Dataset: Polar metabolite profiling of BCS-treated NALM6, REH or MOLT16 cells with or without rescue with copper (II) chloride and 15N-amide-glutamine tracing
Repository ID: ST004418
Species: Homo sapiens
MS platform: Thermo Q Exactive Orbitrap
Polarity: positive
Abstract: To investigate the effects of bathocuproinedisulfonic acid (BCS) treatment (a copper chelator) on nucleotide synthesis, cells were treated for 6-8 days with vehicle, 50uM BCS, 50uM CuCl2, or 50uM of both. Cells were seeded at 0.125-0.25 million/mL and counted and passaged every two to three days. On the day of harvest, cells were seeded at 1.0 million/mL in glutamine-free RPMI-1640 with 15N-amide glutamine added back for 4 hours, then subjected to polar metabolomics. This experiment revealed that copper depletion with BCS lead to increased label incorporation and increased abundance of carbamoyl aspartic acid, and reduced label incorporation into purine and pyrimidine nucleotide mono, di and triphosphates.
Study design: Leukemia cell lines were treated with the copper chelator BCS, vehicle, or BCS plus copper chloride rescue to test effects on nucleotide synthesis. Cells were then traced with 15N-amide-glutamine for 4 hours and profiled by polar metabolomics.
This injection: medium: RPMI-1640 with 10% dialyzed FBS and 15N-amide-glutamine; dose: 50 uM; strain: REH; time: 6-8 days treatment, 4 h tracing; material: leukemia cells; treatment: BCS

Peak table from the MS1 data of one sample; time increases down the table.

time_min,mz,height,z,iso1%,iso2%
3.44,498.880,2.4e5,-,-,-
3.44,269.112,2.2e5,-,-,-
3.44,242.113,1.3e5,-,-,-
3.44,311.170,1.3e5,-,-,-
3.44,328.063,1.1e5,-,-,-
3.44,358.367,1.1e5,-,-,-
3.46,202.071,4.9e5,-,-,-
3.46,446.111,2.7e5,-,-,-
3.46,235.069,2.3e5,-,-,-
3.46,187.072,1.5e5,-,-,-
3.46,284.123,1.5e5,-,-,-
3.46,296.122,1.2e5,-,-,-
3.49,159.077,9.0e5,-,-,-
3.49,480.948,1.4e5,-,-,-
3.49,116.071,1.3e5,-,-,-
3.51,99.079,6.4e5,-,-,-
3.51,153.066,3.7e5,-,-,-
3.51,905.891,3.4e5,1,44,38
3.51,235.007,3.0e5,-,-,-
3.51,184.061,2.1e5,-,-,-
3.51,768.981,1.9e5,-,-,-
3.51,596.037,1.9e5,-,-,-
3.51,126.094,1.9e5,-,-,-
3.51,522.028,1.8e5,-,-,-
3.51,171.085,1.7e5,-,-,-
3.51,912.844,1.6e5,-,-,-
3.51,163.133,1.5e5,-,-,-
3.51,721.503,1.4e5,-,-,-
3.51,114.068,1.3e5,-,-,-
3.51,459.993,1.3e5,-,-,-
3.53,127.087,9.1e5,-,-,-
3.53,474.009,4.9e5,1,23,-
3.53,152.071,3.9e5,-,-,-
3.53,461.358,2.1e5,-,-,-
3.53,323.103,2.1e5,-,-,-
3.53,894.847,2.1e5,-,-,-
3.53,300.201,9.7e4,-,-,-
3.56,874.920,6.5e5,-,-,-
3.56,100.063,5.0e5,-,-,-
3.56,269.046,3.5e5,-,-,-
3.56,260.112,3.4e5,-,-,-
3.56,234.133,3.0e5,-,-,-
3.56,381.090,1.9e5,-,-,-
3.56,111.067,1.8e5,-,-,-
3.56,128.071,1.7e5,-,-,-
3.56,483.908,9.5e4,-,-,-
3.56,290.240,8.9e4,-,-,-
3.58,131.034,7.9e5,-,-,-
3.58,667.009,5.4e5,1,28,-
3.58,99.075,5.2e5,-,-,-
3.58,139.074,4.5e5,-,-,-
3.58,150.055,2.5e5,-,-,-
3.58,124.040,2.3e5,-,-,-
3.58,188.092,2.1e5,-,-,-
3.58,97.064,1.4e5,-,-,-
3.58,221.056,1.2e5,-,-,-
3.58,310.110,1.1e5,-,-,-
3.58,209.154,1.0e5,-,-,-
3.61,316.040,6.2e5,-,-,-
3.61,124.092,6.0e5,-,-,-
3.61,119.082,5.8e5,-,-,-
3.61,124.124,2.6e5,-,-,-
3.61,166.109,2.3e5,-,-,-
3.61,100.087,2.1e5,-,-,-
3.61,548.011,1.7e5,-,-,-
3.61,139.123,1.5e5,-,-,-
3.61,199.027,1.4e5,-,-,-
3.61,124.095,1.3e5,-,-,-
3.63,243.097,8.3e5,-,-,-
3.63,174.076,6.7e5,-,-,-
3.63,341.096,4.2e5,-,-,-
3.63,685.016,3.5e5,-,-,-
3.63,300.118,3.1e5,-,-,-
3.63,229.064,2.1e5,-,-,-
3.63,680.474,1.7e5,-,-,-
3.63,262.091,1.6e5,-,-,-
3.63,484.901,1.5e5,-,-,-
3.63,217.119,1.2e5,-,-,-
3.66,875.914,5.6e5,1,43,-
3.66,124.093,2.4e5,-,-,-
3.66,382.069,2.1e5,-,-,-
3.66,255.097,1.7e5,-,-,-
3.66,744.588,1.2e5,-,-,-
3.68,199.984,3.4e5,-,-,-
3.68,369.002,2.0e5,-,-,-
3.68,523.956,1.5e5,-,-,-
3.68,532.015,1.5e5,-,-,-
3.68,352.320,1.3e5,-,-,-
3.68,127.106,1.3e5,-,-,-
3.68,285.107,1.1e5,-,-,-
3.73,846.899,5.3e5,1,31,-
3.73,796.615,1.5e5,-,-,-
3.73,190.050,1.4e5,-,-,-
3.73,420.317,1.2e5,-,-,-
3.73,178.159,1.2e5,-,-,-
3.73,200.184,1.1e5,-,-,-
3.73,160.061,1.1e5,-,-,-
3.73,367.076,8.6e4,-,-,-
3.75,344.115,8.1e5,-,-,-
3.75,196.061,4.1e5,-,-,-
3.75,246.060,3.2e5,-,-,-
3.75,229.081,2.9e5,-,-,-
3.75,86.084,1.8e5,-,-,-
3.75,369.091,1.5e5,-,-,-
3.75,256.967,1.2e5,-,-,-
3.75,198.186,1.0e5,-,-,-
3.75,268.128,9.8e4,-,-,-
3.75,445.727,9.6e4,-,-,-
3.78,446.002,3.6e5,-,-,-
3.78,257.088,2.4e5,-,-,-
3.78,226.118,1.2e5,-,-,-
3.78,212.103,1.1e5,-,-,-
3.78,214.119,1.1e5,-,-,-
3.78,102.128,1.0e5,-,-,-
3.78,150.066,9.4e4,-,-,-
3.78,164.144,8.7e4,-,-,-
3.80,73.076,4.5e5,-,-,-
3.80,359.053,3.8e5,-,-,-
3.80,86.060,2.6e5,-,-,-
3.80,428.950,1.6e5,-,-,-
3.80,278.112,1.1e5,-,-,-
3.80,100.051,1.1e5,-,-,-
3.82,230.066,7.2e5,-,-,-
3.82,342.026,7.1e5,-,-,-
3.82,324.016,4.7e5,-,-,-
3.82,252.107,2.4e5,-,-,-
3.82,487.005,1.7e5,-,-,-
3.82,345.118,1.7e5,-,-,-
3.82,272.087,1.5e5,-,-,-
3.82,399.102,1.4e5,-,-,-
3.82,229.119,8.9e4,-,-,-
3.85,173.064,2.2e5,-,-,-
3.85,258.060,1.2e5,-,-,-
3.85,178.050,9.2e4,-,-,-
3.87,216.106,3.8e5,-,-,-
3.90,257.090,3.4e5,-,-,-
3.90,140.034,1.4e5,-,-,-
3.90,257.187,1.3e5,-,-,-
3.90,124.095,9.5e4,-,-,-
3.92,139.050,4.7e5,-,-,-
3.92,150.113,3.1e5,-,-,-
3.92,257.058,1.8e5,-,-,-
3.92,196.043,1.2e5,-,-,-
3.92,164.101,1.2e5,-,-,-
3.92,336.108,1.1e5,-,-,-
3.95,301.102,7.7e5,-,-,-
3.95,270.090,2.0e5,-,-,-
3.95,254.095,1.7e5,-,-,-
3.95,170.097,1.5e5,-,-,-
3.95,369.091,1.4e5,-,-,-
3.95,111.493,1.2e5,-,-,-
3.95,260.084,1.1e5,-,-,-
3.95,388.086,8.1e4,-,-,-
3.97,446.019,1.7e5,-,-,-
3.99,449.968,3.6e5,-,-,-
4.02,215.066,6.1e5,-,-,-
4.02,184.072,2.9e5,-,-,-
4.02,302.105,1.6e5,-,-,-
4.02,232.100,1.3e5,-,-,-
4.02,219.057,1.0e5,-,-,-
4.02,445.732,1.0e5,-,-,-
4.04,335.105,5.5e5,-,-,-
4.04,491.983,3.2e5,-,-,-
4.04,412.935,1.9e5,-,-,-
4.04,173.056,1.3e5,-,-,-
4.04,310.110,1.3e5,-,-,-
4.04,102.128,1.3e5,-,-,-
4.04,772.614,9.2e4,-,-,-
4.04,251.185,7.8e4,-,-,-
4.07,151.087,5.9e5,-,-,-
4.07,155.045,2.9e5,-,-,-
4.07,167.155,1.8e5,-,-,-
4.07,163.112,1.0e5,-,-,-
4.07,169.072,8.3e4,-,-,-
4.09,257.062,5.4e5,-,-,-
4.09,445.945,4.4e5,-,-,-
4.09,411.943,2.4e5,-,-,-
4.09,200.184,1.3e5,-,-,-
4.09,237.087,1.2e5,-,-,-
4.09,339.025,1.2e5,-,-,-
4.09,72.044,1.1e5,-,-,-
4.09,88.022,1.1e5,-,-,-
4.09,119.060,8.5e4,-,-,-
4.11,162.076,4.0e5,-,-,-
4.11,193.061,8.6e4,-,-,-
4.14,285.053,2.3e5,-,-,-
4.14,185.104,1.2e5,-,-,-
4.14,286.065,1.2e5,-,-,-
4.14,178.098,1.1e5,-,-,-
4.16,157.097,4.4e5,-,-,-
4.16,137.059,2.2e5,-,-,-
4.16,164.056,1.4e5,-,-,-
4.16,414.028,1.4e5,-,-,-
4.16,303.070,1.1e5,-,-,-
4.16,199.984,8.9e4,-,-,-
4.19,99.079,4.4e5,-,-,-
4.19,446.003,2.3e5,-,-,-
4.19,146.045,1.8e5,-,-,-
4.19,124.093,1.6e5,-,-,-
4.19,266.059,1.2e5,-,-,-
4.21,446.010,4.2e5,-,-,-
4.21,124.082,3.3e5,-,-,-
4.21,90.108,1.5e5,-,-,-
4.21,445.727,1.1e5,-,-,-
4.21,470.032,1.1e5,-,-,-
4.23,257.090,3.8e5,-,-,-
4.26,257.065,4.8e5,-,-,-
4.26,217.082,2.9e5,-,-,-
4.26,258.060,1.2e5,-,-,-
4.28,258.073,4.0e5,-,-,-
4.28,844.942,1.8e5,-,-,-
4.28,286.091,1.5e5,-,-,-
4.28,140.118,1.4e5,-,-,-
4.28,113.107,1.2e5,-,-,-
4.28,155.129,1.2e5,-,-,-
4.28,869.938,1.2e5,-,-,-
4.28,218.139,1.2e5,-,-,-
4.28,212.038,1.1e5,-,-,-
4.28,90.547,9.7e4,-,-,-
4.28,265.062,9.1e4,-,-,-
4.28,146.081,9.0e4,-,-,-
4.28,210.134,8.7e4,-,-,-
4.28,313.143,7.7e4,-,-,-
4.31,211.054,2.4e5,-,-,-
4.31,199.072,1.8e5,-,-,-
4.31,329.004,1.1e5,-,-,-
4.31,290.240,9.5e4,-,-,-
4.31,260.084,8.4e4,-,-,-
4.31,284.294,8.2e4,-,-,-
4.33,201.051,1.3e5,-,-,-
4.33,114.103,1.1e5,-,-,-
4.33,221.121,9.9e4,-,-,-
4.33,312.114,9.5e4,-,-,-
4.33,232.119,9.0e4,-,-,-
4.33,163.050,9.0e4,-,-,-
4.33,172.142,7.8e4,-,-,-
4.38,191.093,1.6e5,-,-,-
4.38,256.968,1.4e5,-,-,-
4.38,75.055,1.2e5,-,-,-
4.38,222.098,1.1e5,-,-,-
4.38,205.090,9.9e4,-,-,-
4.38,116.071,8.9e4,-,-,-
4.40,127.039,1.8e5,-,-,-
4.40,268.092,1.7e5,-,-,-
4.40,175.098,1.7e5,-,-,-
4.40,178.098,1.6e5,-,-,-
4.40,120.056,1.5e5,-,-,-
4.40,185.104,1.5e5,-,-,-
4.40,396.960,1.3e5,-,-,-
4.40,116.082,1.3e5,-,-,-
4.40,295.048,1.3e5,-,-,-
4.40,171.088,1.2e5,-,-,-
4.40,128.034,1.2e5,-,-,-
4.40,298.102,1.2e5,-,-,-
4.40,200.103,1.1e5,-,-,-
4.40,177.077,1.1e5,-,-,-
4.40,141.085,1.0e5,-,-,-
4.40,130.061,9.7e4,-,-,-
4.40,234.134,9.7e4,-,-,-
4.40,245.095,8.5e4,-,-,-
4.40,283.092,8.2e4,-,-,-
4.40,96.056,7.8e4,-,-,-
4.43,327.117,2.0e5,-,-,-
4.43,100.087,1.1e5,-,-,-
4.43,99.092,1.1e5,-,-,-
4.43,207.124,1.0e5,-,-,-
4.43,118.088,8.4e4,-,-,-
4.43,185.097,7.8e4,-,-,-
4.45,203.055,2.2e5,-,-,-
4.45,428.950,1.5e5,-,-,-
4.45,241.155,1.3e5,-,-,-
4.45,680.474,1.1e5,-,-,-
4.45,200.184,9.8e4,-,-,-
4.45,297.107,9.5e4,-,-,-
4.50,257.090,2.4e5,-,-,-
4.50,385.069,1.4e5,-,-,-
4.50,290.240,9.8e4,-,-,-
4.52,414.028,1.6e5,-,-,-
4.52,121.064,8.4e4,-,-,-
4.55,124.082,3.9e5,-,-,-
4.55,126.094,1.3e5,-,-,-
4.55,158.191,1.1e5,-,-,-
4.55,124.096,9.0e4,-,-,-
4.55,329.097,8.4e4,-,-,-
4.57,124.124,1.6e5,-,-,-
4.57,362.079,1.5e5,-,-,-
4.57,97.064,1.2e5,-,-,-
4.57,327.007,8.7e4,-,-,-
4.57,84.064,8.3e4,-,-,-
4.60,100.063,4.2e5,-,-,-
4.60,278.086,3.6e5,-,-,-
4.60,334.112,1.1e5,-,-,-
4.60,347.107,9.9e4,-,-,-
4.60,577.006,9.3e4,-,-,-
4.65,252.097,1.1e5,-,-,-
4.65,227.183,9.2e4,-,-,-
4.65,178.159,8.4e4,-,-,-
4.67,319.019,7.0e5,-,-,-
4.67,398.976,4.4e5,-,-,-
4.67,576.004,3.6e5,-,-,-
4.67,180.066,3.2e5,-,-,-
4.67,810.003,2.7e5,-,-,-
4.67,158.045,2.4e5,-,-,-
4.67,830.902,2.1e5,-,-,-
4.67,196.109,1.6e5,-,-,-
4.67,90.547,1.3e5,-,-,-
4.67,459.974,1.3e5,-,-,-
4.67,178.098,1.2e5,-,-,-
4.67,732.999,1.2e5,-,-,-
4.67,90.218,1.2e5,-,-,-
4.67,436.932,1.1e5,-,-,-
4.67,735.569,1.0e5,-,-,-
4.67,940.003,1.0e5,-,-,-
4.67,338.341,9.7e4,-,-,-
4.67,99.092,9.0e4,-,-,-
4.67,309.226,8.3e4,-,-,-
4.67,394.014,8.2e4,-,-,-
4.69,230.113,3.8e5,-,-,-
4.72,198.076,8.4e4,-,-,-
4.79,174.057,1.9e5,-,-,-
4.79,128.034,8.7e4,-,-,-
4.81,184.061,3.9e5,-,-,-
4.81,212.103,1.9e5,-,-,-
4.84,103.054,1.3e5,-,-,-
4.84,177.077,1.1e5,-,-,-
4.84,176.106,1.0e5,-,-,-
4.84,199.145,8.5e4,-,-,-
4.86,128.102,7.1e5,-,-,-
4.86,124.083,1.6e5,-,-,-
4.86,830.903,1.2e5,-,-,-
4.86,128.107,9.1e4,-,-,-
4.86,594.030,8.0e4,-,-,-
4.86,90.218,7.6e4,-,-,-
4.89,118.065,2.3e5,-,-,-
4.89,413.782,1.9e5,-,-,-
4.89,572.084,1.5e5,-,-,-
4.89,809.895,1.3e5,-,-,-
4.89,150.027,1.0e5,-,-,-
4.89,204.124,8.7e4,-,-,-
4.89,562.057,8.2e4,-,-,-
4.91,111.081,2.4e5,-,-,-
4.91,202.091,1.8e5,-,-,-
4.94,283.027,1.3e5,-,-,-
4.94,187.181,9.9e4,-,-,-
4.94,200.184,9.5e4,-,-,-
4.94,226.017,8.7e4,-,-,-
4.96,273.119,1.8e5,-,-,-
4.96,131.049,1.2e5,-,-,-
4.98,309.064,8.4e5,-,-,-
4.98,243.060,3.9e5,-,-,-
4.98,338.034,2.5e5,-,-,-
4.98,225.069,2.5e5,-,-,-
4.98,274.103,2.2e5,-,-,-
4.98,281.033,2.1e5,-,-,-
4.98,339.025,1.4e5,-,-,-
4.98,200.002,1.2e5,-,-,-
4.98,321.064,1.2e5,-,-,-
4.98,335.015,1.1e5,-,-,-
4.98,320.023,1.1e5,-,-,-
4.98,158.064,1.0e5,-,-,-
4.98,323.043,1.0e5,-,-,-
4.98,409.015,1.0e5,-,-,-
4.98,636.997,1.0e5,-,-,-
4.98,269.113,9.1e4,-,-,-
4.98,192.051,9.0e4,-,-,-
4.98,285.107,7.7e4,-,-,-
5.01,173.038,3.2e5,-,-,-
5.01,185.056,1.8e5,-,-,-
5.01,206.066,1.6e5,-,-,-
5.01,182.045,1.5e5,-,-,-
5.01,149.060,1.2e5,-,-,-
5.01,459.975,1.1e5,-,-,-
5.01,433.329,1.0e5,-,-,-
5.03,424.026,3.3e5,-,-,-
5.03,413.787,1.7e5,-,-,-
5.03,426.005,1.6e5,-,-,-
5.03,310.110,8.9e4,-,-,-
5.06,459.027,1.7e5,-,-,-
5.06,401.984,1.7e5,-,-,-
5.06,430.000,1.5e5,-,-,-
5.06,225.033,1.2e5,-,-,-
5.06,420.317,1.0e5,-,-,-
5.06,103.039,9.7e4,-,-,-
5.06,437.021,8.2e4,-,-,-
5.06,234.134,8.0e4,-,-,-
5.06,313.142,7.7e4,-,-,-
5.08,202.071,9.2e5,-,-,-
5.08,380.984,4.3e5,-,-,-
5.08,382.999,3.5e5,-,-,-
5.08,362.973,3.2e5,-,-,-
5.08,282.053,2.6e5,-,-,-
5.08,612.997,2.2e5,-,-,-
5.08,566.993,1.8e5,-,-,-
5.08,190.071,1.7e5,-,-,-
5.08,439.063,1.7e5,-,-,-
5.08,193.061,1.4e5,-,-,-
5.08,124.091,1.1e5,-,-,-
5.08,467.032,1.1e5,-,-,-
5.08,569.009,1.0e5,-,-,-
5.08,156.085,9.3e4,-,-,-
